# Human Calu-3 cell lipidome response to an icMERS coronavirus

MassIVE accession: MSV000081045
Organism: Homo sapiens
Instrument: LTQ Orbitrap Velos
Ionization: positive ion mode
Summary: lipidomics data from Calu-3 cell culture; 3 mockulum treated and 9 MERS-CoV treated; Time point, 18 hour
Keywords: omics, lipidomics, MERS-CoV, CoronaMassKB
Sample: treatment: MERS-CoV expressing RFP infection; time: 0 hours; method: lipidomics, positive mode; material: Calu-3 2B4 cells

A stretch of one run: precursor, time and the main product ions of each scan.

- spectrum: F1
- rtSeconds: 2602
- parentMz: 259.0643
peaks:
114.9135   5%
156.9611   6%
173.0580   2%
196.0143   2%
201.2093   2%
206.0694   2%
208.9383   2%
217.0179   7%
259.0650   100%
//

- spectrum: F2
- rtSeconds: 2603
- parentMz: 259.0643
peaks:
159.1425   17%
173.1431   14%
187.1956   10%
199.1922   26%
201.1297   20%
203.0710   11%
213.1471   28%
217.2277   39%
217.9920   9%
224.2567   12%
230.2694   10%
231.1647   14%
241.1750   100%
242.1565   25%
//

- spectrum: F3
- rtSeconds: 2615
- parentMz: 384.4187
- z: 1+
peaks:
103.0432   14%
175.0354   7%
212.1462   100%
213.2023   8%
216.2346   10%
268.3250   7%
311.2767   10%
323.3492   14%
325.2218   6%
337.2123   14%
349.2930   6%
352.3977   8%
366.4482   67%
367.3659   25%
//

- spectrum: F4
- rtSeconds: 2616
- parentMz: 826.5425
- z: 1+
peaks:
184.0371   5%
221.9237   10%
605.7129   5%
626.6700   4%
627.6830   100%
641.6389   6%
725.6719   20%
728.8289   4%
744.8918   5%
767.5687   3%
792.7524   4%
808.6697   18%
809.8585   5%
817.5057   5%
//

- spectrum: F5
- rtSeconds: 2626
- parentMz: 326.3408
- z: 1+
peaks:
174.9786   6%
179.1513   3%
239.2423   2%
241.0558   3%
245.0366   4%
250.9519   26%
266.1350   10%
267.2013   10%
268.0529   5%
284.0363   5%
291.2705   3%
308.2283   31%
309.3069   17%
326.3435   100%
//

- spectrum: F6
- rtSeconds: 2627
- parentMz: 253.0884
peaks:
59.0005   40%
137.9817   8%
151.1116   8%
169.0581   18%
175.1532   6%
178.1188   7%
192.9952   44%
195.0815   69%
196.1610   23%
207.0923   10%
210.9723   96%
217.2129   8%
235.0987   100%
236.1274   25%
//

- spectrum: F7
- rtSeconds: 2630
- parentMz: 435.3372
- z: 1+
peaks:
127.0656   34%
128.1545   24%
141.0918   25%
149.0040   13%
275.1089   19%
276.2140   37%
277.2560   40%
289.1228   16%
290.1877   45%
291.1287   41%
322.9934   18%
377.4127   25%
417.4756   100%
418.3914   14%
//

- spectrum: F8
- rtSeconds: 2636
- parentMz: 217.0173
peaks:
111.1091   15%
114.1250   9%
115.0964   7%
129.0040   6%
135.0930   2%
149.0475   3%
155.0698   70%
157.0692   100%
158.0038   15%
161.1029   4%
173.1069   61%
175.0336   9%
175.9753   16%
199.1492   72%
//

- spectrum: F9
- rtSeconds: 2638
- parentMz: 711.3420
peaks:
337.2722   3%
475.3797   4%
575.4641   4%
613.5788   3%
626.2620   2%
652.8187   2%
653.5414   3%
692.3752   7%
693.7114   31%
694.4232   100%
//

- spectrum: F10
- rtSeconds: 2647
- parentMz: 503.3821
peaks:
281.1353   12%
313.0190   7%
349.4073   10%
421.1286   8%
429.4380   16%
444.2571   8%
445.3263   18%
446.2961   7%
467.5150   8%
475.5775   8%
484.7707   19%
485.5937   100%
486.4516   40%
494.6582   17%
//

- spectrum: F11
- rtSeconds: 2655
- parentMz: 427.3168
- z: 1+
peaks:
128.9972   26%
185.0518   12%
203.1453   9%
217.1279   11%
245.2455   9%
269.1882   100%
287.3061   29%
315.3388   26%
353.4281   8%
367.4392   29%
369.2428   12%
391.4088   13%
408.7856   10%
410.3633   16%
//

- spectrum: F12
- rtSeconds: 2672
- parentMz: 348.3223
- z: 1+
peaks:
95.0936   15%
111.0534   20%
230.2031   20%
253.1151   14%
264.3062   10%
283.1750   20%
287.9880   21%
291.7027   19%
302.3290   10%
306.0972   12%
313.3014   9%
330.3440   100%
331.3191   59%
340.2518   34%
//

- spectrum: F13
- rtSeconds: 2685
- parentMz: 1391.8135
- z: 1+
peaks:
530.2855   59%
556.0133   67%
775.2356   78%
797.7882   36%
1023.4535   75%
1083.0555   52%
1229.8835   35%
1258.1121   100%
1306.4827   80%
1344.0234   50%
1345.9382   37%
1347.4554   44%
1363.5225   45%
1374.0413   89%
//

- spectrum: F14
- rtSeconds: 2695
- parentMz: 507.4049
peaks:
321.2770   5%
405.2520   5%
409.3091   12%
433.4846   6%
447.3958   23%
448.2829   6%
449.2514   13%
450.0377   9%
463.0806   5%
471.5366   9%
489.4467   100%
490.4621   15%
491.4214   5%
499.2694   6%
//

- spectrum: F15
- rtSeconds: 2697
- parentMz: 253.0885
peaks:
108.9261   30%
116.9678   28%
132.9631   13%
138.1274   18%
150.9745   9%
168.9841   100%
178.1570   10%
193.0014   18%
195.0367   30%
196.1691   70%
208.0484   8%
211.0316   17%
235.2190   17%
236.2010   33%
//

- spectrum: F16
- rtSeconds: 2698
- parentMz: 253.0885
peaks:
59.0292   33%
123.0238   7%
138.1185   12%
168.9017   7%
175.0416   9%
177.0107   6%
183.1327   5%
192.9200   38%
195.0466   76%
196.1141   28%
211.0003   60%
217.2230   25%
235.0930   100%
236.2787   10%
//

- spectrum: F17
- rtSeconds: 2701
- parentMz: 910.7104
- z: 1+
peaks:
650.6336   91%
651.6470   30%
711.6301   21%
823.6794   38%
826.5125   45%
851.8135   29%
852.8336   35%
853.5439   23%
854.3994   30%
874.8560   27%
875.6262   22%
880.0854   28%
892.7963   100%
893.6658   61%
//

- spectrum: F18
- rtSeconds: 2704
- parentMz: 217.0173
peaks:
111.0198   10%
115.0232   7%
155.0701   53%
157.0475   100%
157.9985   10%
161.1403   6%
171.0940   4%
173.1061   57%
174.9609   5%
175.9744   21%
183.1481   4%
189.1399   7%
199.0915   69%
200.0464   6%
//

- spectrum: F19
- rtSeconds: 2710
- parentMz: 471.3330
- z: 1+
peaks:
171.0054   5%
189.0155   2%
329.1721   19%
330.1756   40%
331.1786   6%
471.3347   100%
//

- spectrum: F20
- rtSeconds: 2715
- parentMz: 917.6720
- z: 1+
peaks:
469.3940   52%
470.3779   100%
471.4130   51%
900.6557   3%
//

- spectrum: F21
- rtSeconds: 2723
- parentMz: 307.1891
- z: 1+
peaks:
57.0652   4%
71.0572   10%
85.0505   21%
99.1068   9%
141.0671   22%
148.9895   100%
167.0108   45%
289.2771   19%
//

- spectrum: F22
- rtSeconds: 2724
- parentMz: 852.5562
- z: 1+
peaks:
183.9943   33%
568.3466   10%
653.6581   43%
667.6552   7%
700.6941   9%
765.6075   100%
766.6297   10%
767.6793   16%
771.5012   7%
792.6096   12%
793.6649   29%
809.0671   7%
834.8484   36%
835.7646   7%
//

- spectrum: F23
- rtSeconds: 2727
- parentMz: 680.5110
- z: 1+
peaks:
184.0732   100%
185.0768   30%
186.0776   13%
//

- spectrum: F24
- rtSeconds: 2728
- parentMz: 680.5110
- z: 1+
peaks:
183.9965   100%
184.9894   32%
185.9906   17%
662.6705   3%
663.4783   3%
//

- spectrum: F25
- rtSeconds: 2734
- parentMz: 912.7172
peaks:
564.2622   17%
700.5859   19%
701.5894   24%
727.6627   23%
822.5851   14%
825.6874   100%
826.8941   38%
827.8904   53%
852.5574   19%
853.6614   24%
854.5601   23%
869.7845   16%
894.5627   35%
895.7178   19%
//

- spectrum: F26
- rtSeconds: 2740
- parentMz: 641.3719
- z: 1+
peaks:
194.9101   4%
469.3985   3%
495.5418   11%
517.4714   100%
556.0442   3%
581.5930   4%
583.5271   4%
623.5919   18%
624.6189   16%
//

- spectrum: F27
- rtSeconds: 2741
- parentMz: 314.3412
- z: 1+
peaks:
182.1523   3%
229.0851   3%
254.1632   6%
255.1841   3%
272.2201   7%
279.2121   2%
296.2939   100%
297.2443   29%
//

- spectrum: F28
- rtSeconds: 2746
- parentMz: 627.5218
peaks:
203.2549   4%
270.2949   7%
314.3035   16%
315.0712   18%
339.3185   47%
340.3106   100%
341.3151   66%
469.4434   8%
541.1152   4%
567.3571   7%
569.3806   13%
585.0941   8%
609.5424   20%
610.6035   13%
//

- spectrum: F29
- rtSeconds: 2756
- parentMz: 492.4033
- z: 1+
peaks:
433.3772   3%
435.3640   2%
437.3889   2%
447.4657   18%
448.3392   100%
457.4119   4%
475.4073   27%
476.4446   5%
//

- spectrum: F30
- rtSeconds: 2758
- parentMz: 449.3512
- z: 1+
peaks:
109.1016   23%
123.1177   18%
126.0144   14%
149.0233   100%
150.0265   65%
151.0284   30%
212.8143   12%
213.1329   11%
329.7347   12%
365.4413   12%
395.8204   13%
//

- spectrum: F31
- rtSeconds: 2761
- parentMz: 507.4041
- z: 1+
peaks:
225.0576   5%
421.8774   4%
447.4207   12%
448.3983   7%
449.1474   5%
450.0117   5%
451.3891   5%
461.5128   5%
463.3727   5%
471.5749   5%
488.5821   9%
489.4263   100%
490.5127   20%
498.4477   4%
//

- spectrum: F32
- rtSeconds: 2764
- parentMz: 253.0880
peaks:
59.0559   72%
138.0575   11%
150.9002   9%
169.0253   13%
177.0345   8%
192.9123   42%
194.9983   97%
196.1141   13%
197.1649   9%
207.1304   10%
211.0715   70%
217.1450   18%
235.1003   100%
236.0841   11%
//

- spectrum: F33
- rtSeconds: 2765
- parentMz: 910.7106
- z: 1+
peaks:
283.0215   24%
605.8283   14%
626.3319   19%
627.5753   13%
648.4888   51%
649.7190   27%
650.6959   100%
651.6088   17%
668.6804   20%
791.5607   22%
826.5492   20%
892.8566   61%
893.8216   15%
910.6994   35%
//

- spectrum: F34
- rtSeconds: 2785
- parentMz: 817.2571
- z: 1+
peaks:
102.9466   5%
131.0606   6%
165.8575   5%
184.0731   100%
185.0764   11%
198.9743   12%
270.0396   6%
283.0206   11%
329.0929   6%
461.2021   19%
463.2180   16%
569.6205   6%
608.2205   5%
804.0649   6%
//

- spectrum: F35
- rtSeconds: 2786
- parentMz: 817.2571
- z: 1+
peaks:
183.9779   73%
461.2498   99%
463.1736   55%
535.5867   28%
631.6938   20%
632.7078   97%
719.6895   31%
757.5217   30%
758.6281   64%
774.8604   28%
781.7013   22%
798.5648   28%
799.7160   100%
800.6558   58%
//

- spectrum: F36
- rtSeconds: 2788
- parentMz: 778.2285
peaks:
184.0259   100%
371.1737   11%
373.1017   11%
429.1843   7%
430.1390   8%
431.1511   8%
504.2772   7%
505.2090   18%
593.7514   11%
691.5368   16%
718.6755   7%
743.1586   52%
759.7105   12%
760.7023   16%
//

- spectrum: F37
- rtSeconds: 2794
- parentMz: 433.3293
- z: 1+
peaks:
85.0065   39%
98.9754   18%
126.9735   51%
141.0195   83%
148.9601   58%
275.0980   95%
289.1586   100%
293.1848   32%
307.1737   26%
313.3203   7%
320.9828   27%
322.9860   17%
415.3373   49%
416.2531   25%
//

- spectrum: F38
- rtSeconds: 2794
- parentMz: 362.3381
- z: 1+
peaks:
145.1225   4%
253.2884   4%
256.2998   5%
264.2680   7%
284.8495   6%
344.2565   5%
362.3401   100%
//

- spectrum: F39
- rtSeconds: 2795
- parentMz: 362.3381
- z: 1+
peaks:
137.1306   10%
151.0475   10%
163.1973   19%
221.1287   32%
250.1631   12%
264.1784   11%
288.2610   11%
302.3709   15%
303.3179   18%
306.0970   14%
307.1259   22%
319.2761   30%
344.3058   100%
345.2382   79%
//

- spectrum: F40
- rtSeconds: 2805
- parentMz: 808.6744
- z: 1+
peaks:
184.0138   20%
459.1633   5%
469.3768   48%
623.5403   100%
667.6821   8%
711.5724   3%
723.6381   48%
724.6639   6%
726.6184   28%
727.6411   6%
735.5974   3%
749.5812   23%
750.6518   8%
790.8659   7%
//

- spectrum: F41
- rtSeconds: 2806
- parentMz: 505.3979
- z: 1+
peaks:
165.2006   8%
215.0261   5%
217.1857   6%
335.1922   10%
386.7879   8%
417.4678   11%
419.9652   6%
445.4592   35%
447.7400   11%
469.6555   21%
470.3854   9%
486.7085   9%
487.5094   100%
497.0023   12%
//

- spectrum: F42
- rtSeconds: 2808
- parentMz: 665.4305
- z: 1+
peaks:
146.9816   5%
184.0733   5%
207.1378   4%
217.0182   9%
439.2072   6%
479.2340   21%
495.2607   6%
496.2701   4%
497.2433   36%
535.2974   39%
541.4780   21%
553.3021   13%
591.3586   70%
647.4222   100%
//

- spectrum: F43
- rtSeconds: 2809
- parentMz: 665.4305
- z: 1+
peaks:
541.6476   3%
553.3591   3%
591.4244   11%
609.3764   34%
647.4937   100%
//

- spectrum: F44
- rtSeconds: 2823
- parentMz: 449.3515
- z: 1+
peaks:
85.0592   37%
86.0388   13%
99.0532   29%
100.0597   15%
141.0311   94%
142.0618   69%
143.0495   16%
289.1176   37%
290.1815   100%
291.1279   98%
307.2118   9%
308.1639   23%
309.1935   28%
431.4106   19%
//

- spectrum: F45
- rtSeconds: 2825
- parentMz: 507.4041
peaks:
379.3480   4%
389.4337   5%
391.4614   4%
433.5129   5%
447.5245   6%
449.4072   4%
450.0768   10%
451.3654   7%
465.4056   5%
471.5679   9%
488.8498   11%
489.4855   100%
490.4801   18%
491.2579   4%
//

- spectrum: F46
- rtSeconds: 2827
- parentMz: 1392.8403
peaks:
694.3970   27%
706.9238   54%
716.7683   33%
719.7159   38%
875.5273   31%
1022.1431   30%
1029.3358   29%
1051.0187   36%
1071.8610   31%
1098.5367   40%
1210.2327   27%
1312.7592   74%
1319.8033   100%
1349.4918   33%
//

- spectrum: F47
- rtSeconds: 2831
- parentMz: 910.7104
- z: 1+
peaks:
283.2433   65%
311.3511   52%
581.2760   44%
649.7717   86%
650.6617   100%
711.8650   59%
726.6081   77%
813.7109   44%
823.6046   93%
826.6586   75%
852.5989   57%
875.7413   51%
892.0336   63%
893.7922   56%
//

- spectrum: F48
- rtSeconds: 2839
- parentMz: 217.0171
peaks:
83.0565   4%
97.0508   4%
111.0445   10%
114.9777   11%
154.9793   41%
156.0050   3%
157.0175   100%
159.1392   6%
160.9937   7%
173.0655   49%
175.1264   5%
176.1044   12%
199.0024   87%
199.9101   4%
//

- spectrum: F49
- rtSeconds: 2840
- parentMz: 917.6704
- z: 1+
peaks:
469.3580   56%
470.3948   100%
471.3414   57%
831.7301   2%
857.4574   2%
//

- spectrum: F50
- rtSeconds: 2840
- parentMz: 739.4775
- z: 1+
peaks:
119.9703   6%
155.0099   10%
184.0732   100%
185.0772   10%
227.2001   16%
228.2036   18%
237.9479   5%
255.2318   10%
256.2352   8%
257.2388   5%
495.2471   5%
610.1041   5%
675.5366   5%
677.7303   4%
//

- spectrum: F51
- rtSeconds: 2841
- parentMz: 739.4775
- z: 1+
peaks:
184.0108   40%
255.2494   24%
256.2520   18%
475.3322   17%
641.5392   40%
663.3679   17%
665.7292   24%
679.5617   36%
680.4546   50%
681.6726   36%
695.3158   21%
710.2061   35%
721.4791   100%
722.7376   38%
//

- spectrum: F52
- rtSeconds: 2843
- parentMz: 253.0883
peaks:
59.0387   40%
109.0790   6%
123.1148   8%
151.0504   5%
168.9515   12%
179.1167   6%
189.1636   5%
193.0475   36%
195.0135   69%
196.1138   23%
197.1259   5%
210.9637   78%
235.2263   100%
236.2114   20%
//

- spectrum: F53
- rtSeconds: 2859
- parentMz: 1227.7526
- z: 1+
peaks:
819.8007   52%
839.7761   42%
1037.6324   29%
1043.6045   63%
1108.6914   46%
1140.0953   29%
1142.6785   28%
1168.2970   36%
1192.8656   27%
1196.1168   34%
1200.9755   27%
1204.7832   27%
1209.9795   100%
1211.1207   29%
//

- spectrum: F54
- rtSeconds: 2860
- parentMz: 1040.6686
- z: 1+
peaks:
264.2923   5%
536.5655   34%
554.6317   6%
698.5829   5%
819.5812   6%
860.7064   10%
929.6146   6%
955.4774   8%
956.4114   8%
981.5928   7%
1005.7791   5%
1009.1402   5%
1022.6340   100%
1040.6680   10%
//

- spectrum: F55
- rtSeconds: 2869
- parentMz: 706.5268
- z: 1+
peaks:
184.0254   100%
185.0051   25%
186.1086   12%
259.1144   2%
470.3795   6%
688.6862   5%
689.6620   3%
//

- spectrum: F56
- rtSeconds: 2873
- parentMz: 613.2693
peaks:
221.1933   2%
239.1626   47%
269.2472   2%
327.3021   44%
339.9729   26%
594.6777   6%
596.1805   100%
//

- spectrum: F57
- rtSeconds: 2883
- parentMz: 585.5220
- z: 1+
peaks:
203.1493   23%
237.1073   11%
238.1063   10%
239.1798   14%
269.1736   66%
281.3299   19%
287.2187   19%
353.1988   11%
529.4230   57%
535.2272   14%
536.1931   100%
567.4573   34%
568.4515   15%
585.5271   51%
//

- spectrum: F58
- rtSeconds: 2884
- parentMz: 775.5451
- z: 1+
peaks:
184.0731   100%
185.0771   11%
339.2896   13%
//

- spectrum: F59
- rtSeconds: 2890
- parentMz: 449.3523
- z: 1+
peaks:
85.0334   33%
86.0214   15%
99.0395   23%
141.0182   78%
142.0404   58%
148.9658   27%
149.9471   24%
150.9149   14%
289.2184   36%
290.1440   82%
291.1425   100%
308.1808   31%
309.1806   40%
431.3743   50%
//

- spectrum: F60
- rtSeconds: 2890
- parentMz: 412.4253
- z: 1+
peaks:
95.0854   6%
134.8770   4%
157.9699   4%
171.0051   15%
189.0158   15%
217.0187   11%
218.0209   10%
258.7159   4%
300.3255   41%
301.1410   100%
346.4065   4%
383.0749   4%
394.4042   17%
398.9230   4%
//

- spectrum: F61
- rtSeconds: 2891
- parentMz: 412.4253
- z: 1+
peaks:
217.0779   16%
218.1011   11%
301.1738   64%
310.3477   8%
323.3847   9%
325.3093   7%
342.4133   15%
351.3221   10%
352.4033   30%
353.3977   8%
354.3548   10%
366.4101   9%
394.4011   100%
395.4614   66%
//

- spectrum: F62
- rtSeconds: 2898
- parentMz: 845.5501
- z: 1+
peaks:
269.2564   3%
461.4114   3%
505.2949   13%
559.3857   7%
585.5782   100%
660.7412   11%
786.6993   2%
827.6633   10%
//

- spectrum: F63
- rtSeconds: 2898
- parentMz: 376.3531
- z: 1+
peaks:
112.1288   7%
176.0524   7%
274.0548   9%
292.2007   8%
293.1850   18%
300.1077   8%
302.1865   21%
376.3563   100%
//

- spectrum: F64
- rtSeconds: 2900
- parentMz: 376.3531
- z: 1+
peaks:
194.9814   7%
261.1318   8%
289.3207   11%
290.7675   12%
292.1216   8%
293.2227   17%
295.2148   12%
317.1342   9%
334.1719   10%
341.2224   21%
344.2883   9%
358.2728   100%
359.2150   59%
360.4111   7%
//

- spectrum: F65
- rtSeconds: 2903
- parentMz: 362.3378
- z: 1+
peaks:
139.0829   11%
147.0709   17%
148.1008   11%
221.2803   14%
231.1231   10%
246.2635   18%
249.0188   11%
280.8258   13%
301.3157   10%
317.3628   13%
334.3488   14%
343.4203   9%
344.2935   100%
345.3724   30%
//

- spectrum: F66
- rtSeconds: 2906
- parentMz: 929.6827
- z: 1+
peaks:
190.8579   6%
203.9026   6%
215.1834   5%
282.6924   6%
286.9908   70%
305.0624   5%
328.8484   6%
425.0203   5%
465.0456   5%
469.3283   80%
483.3437   100%
658.8594   6%
689.8162   6%
807.5936   5%
//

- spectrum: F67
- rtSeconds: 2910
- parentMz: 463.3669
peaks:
85.0248   20%
99.0062   25%
141.0246   38%
142.0590   25%
155.0147   23%
156.1158   17%
290.1585   33%
291.1837   33%
304.2204   26%
305.2519   34%
309.2370   20%
351.2236   38%
445.4418   69%
463.3615   100%
//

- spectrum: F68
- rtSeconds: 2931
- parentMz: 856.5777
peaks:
183.9816   100%
185.0370   20%
186.0949   7%
287.0197   5%
657.7424   9%
671.6960   12%
715.7933   7%
769.6343   22%
796.8432   6%
797.7758   4%
798.7710   11%
820.1263   4%
838.7903   19%
839.6594   12%
//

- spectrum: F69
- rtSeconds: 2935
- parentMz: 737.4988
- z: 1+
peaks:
184.0357   57%
482.4539   54%
483.4432   45%
550.5640   12%
552.5811   21%
596.6451   47%
639.3849   58%
661.4282   16%
677.6179   42%
678.5059   32%
679.6768   51%
718.7150   25%
719.6476   100%
720.7344   26%
//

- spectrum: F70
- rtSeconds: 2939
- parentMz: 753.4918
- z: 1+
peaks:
146.9818   100%
147.9860   3%
184.0732   63%
185.0773   5%
255.8496   2%
380.7502   2%
465.1194   2%
493.2379   2%
547.4727   23%
548.4748   25%
569.4530   41%
570.4561   59%
693.4453   10%
694.4524   16%
//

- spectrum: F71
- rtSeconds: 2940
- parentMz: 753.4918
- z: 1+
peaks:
184.0002   6%
361.4192   2%
393.3220   2%
569.5620   4%
570.5444   21%
693.5143   27%
694.4882   100%
695.6050   4%
706.5697   3%
710.7363   7%
735.4276   8%
736.5270   3%
//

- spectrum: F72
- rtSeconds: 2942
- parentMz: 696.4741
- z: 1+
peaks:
133.0864   21%
184.0735   54%
186.0779   19%
495.2704   23%
511.2598   50%
527.2521   36%
528.2576   100%
536.3048   43%
567.3184   58%
584.3206   76%
592.3588   52%
623.3935   19%
640.3828   23%
648.4280   36%
//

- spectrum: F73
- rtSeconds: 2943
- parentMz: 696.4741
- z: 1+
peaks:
640.4149   10%
648.5214   17%
679.5137   100%
//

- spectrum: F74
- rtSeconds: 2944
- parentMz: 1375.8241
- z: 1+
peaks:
294.9723   24%
350.2292   22%
729.7249   30%
882.6780   39%
1063.2155   30%
1119.3690   24%
1228.0939   74%
1229.3314   26%
1253.9619   27%
1259.9520   21%
1294.2357   94%
1332.1229   45%
1357.2163   32%
1358.0767   100%
//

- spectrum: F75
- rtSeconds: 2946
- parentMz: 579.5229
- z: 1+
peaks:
134.9930   14%
237.1792   11%
238.2168   14%
239.1912   51%
240.1929   43%
247.2108   16%
248.3063   23%
265.2151   100%
266.2112   97%
267.1818   23%
321.2792   16%
322.3660   20%
504.5549   27%
561.5685   13%
//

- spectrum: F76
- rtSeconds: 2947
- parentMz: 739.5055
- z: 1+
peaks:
265.2461   64%
285.2141   18%
303.3028   51%
401.2448   32%
419.2803   34%
457.4313   21%
475.3639   35%
598.5920   25%
603.5713   100%
679.4540   58%
680.5588   23%
681.5622   19%
721.5781   39%
722.3474   66%
//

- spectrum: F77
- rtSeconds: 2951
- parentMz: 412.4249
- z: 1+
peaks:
109.1014   8%
135.0293   6%
171.0033   9%
189.0163   27%
213.7596   7%
218.0222   9%
282.3161   11%
300.3260   84%
301.1409   100%
338.3503   8%
340.3568   12%
370.4016   8%
384.4106   8%
394.4029   32%
//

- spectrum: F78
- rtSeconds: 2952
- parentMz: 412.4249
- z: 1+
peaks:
123.1458   5%
217.0959   6%
218.1255   10%
281.2253   7%
282.3478   16%
300.3570   45%
301.2098   66%
338.3710   29%
352.3970   20%
353.2943   9%
370.4428   14%
383.4197   6%
394.4102   100%
395.3837   48%
//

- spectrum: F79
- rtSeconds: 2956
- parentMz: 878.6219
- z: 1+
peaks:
184.0359   3%
536.5889   29%
554.6318   5%
577.5637   6%
579.5560   5%
695.6744   6%
790.8072   4%
791.6240   10%
792.5596   4%
818.4982   7%
819.6368   20%
820.6668   3%
860.6478   100%
861.6854   4%
//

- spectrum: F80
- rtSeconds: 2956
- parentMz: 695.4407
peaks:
184.0732   100%
185.0771   31%
186.0776   22%
192.7887   5%
221.1544   14%
227.1040   5%
363.1715   21%
419.2340   16%
453.5086   5%
499.1708   5%
509.2453   7%
535.2969   39%
591.3593   79%
647.4222   68%
//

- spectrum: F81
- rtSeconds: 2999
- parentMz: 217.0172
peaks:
111.1135   5%
114.0388   4%
115.1306   12%
129.0128   5%
139.1434   4%
142.0918   4%
155.0417   54%
157.0462   100%
161.1326   4%
173.1474   57%
175.1731   6%
176.0351   13%
189.2394   11%
199.0634   67%
//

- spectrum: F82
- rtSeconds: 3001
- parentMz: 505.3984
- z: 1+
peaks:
411.3492   6%
417.5084   4%
423.1348   5%
429.4405   4%
445.5063   13%
447.4200   16%
449.3253   6%
463.4533   4%
469.5606   11%
486.5844   14%
487.4886   100%
488.5273   30%
496.9494   12%
497.5604   6%
//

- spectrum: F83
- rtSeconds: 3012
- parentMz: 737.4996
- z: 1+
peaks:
184.0732   100%
185.0770   13%
327.1742   4%
605.3754   5%
639.4396   27%
661.4347   4%
//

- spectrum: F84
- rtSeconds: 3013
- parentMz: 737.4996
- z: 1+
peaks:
183.9697   100%
185.0051   7%
453.3104   3%
552.5414   4%
639.4825   91%
660.5357   2%
677.3773   5%
678.3073   6%
679.5630   74%
691.6449   3%
701.6801   4%
718.5516   6%
719.6660   17%
720.5399   5%
//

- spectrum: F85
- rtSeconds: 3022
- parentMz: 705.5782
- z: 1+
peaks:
184.0074   100%
184.9937   28%
185.9880   9%
686.5967   5%
687.6606   11%
//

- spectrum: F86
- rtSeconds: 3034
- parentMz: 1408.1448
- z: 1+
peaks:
685.6134   2%
686.6517   3%
703.6785   79%
704.6342   100%
705.6077   28%
717.6526   3%
718.6641   4%
886.7799   51%
887.7135   76%
888.6494   25%
//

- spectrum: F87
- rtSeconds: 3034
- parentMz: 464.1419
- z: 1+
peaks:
147.0662   11%
149.0446   23%
150.0428   4%
151.0419   11%
184.0735   10%
267.2874   3%
326.9830   8%
341.0194   15%
342.0160   14%
343.0153   100%
359.0287   13%
360.0290   10%
361.0261   73%
431.0859   13%
//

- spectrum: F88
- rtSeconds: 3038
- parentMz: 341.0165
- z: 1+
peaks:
95.0853   1%
324.9867   19%
326.9664   1%
341.0178   100%
//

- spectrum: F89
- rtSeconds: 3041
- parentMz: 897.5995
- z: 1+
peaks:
459.3266   11%
570.5355   12%
637.6572   22%
703.7324   100%
712.7247   61%
713.5714   13%
810.4610   16%
837.5973   13%
839.6880   16%
861.8965   14%
877.7648   10%
879.1818   17%
879.9582   59%
880.7350   20%
//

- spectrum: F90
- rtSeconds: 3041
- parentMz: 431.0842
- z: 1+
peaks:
341.0995   19%
342.0918   22%
343.0743   100%
359.0481   3%
360.1295   3%
361.0634   17%
//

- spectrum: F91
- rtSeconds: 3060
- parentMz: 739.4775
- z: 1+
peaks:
183.9942   8%
597.6594   11%
598.5618   100%
641.6069   20%
647.5673   7%
679.6000   4%
680.6711   3%
721.6763   3%
722.4272   8%
//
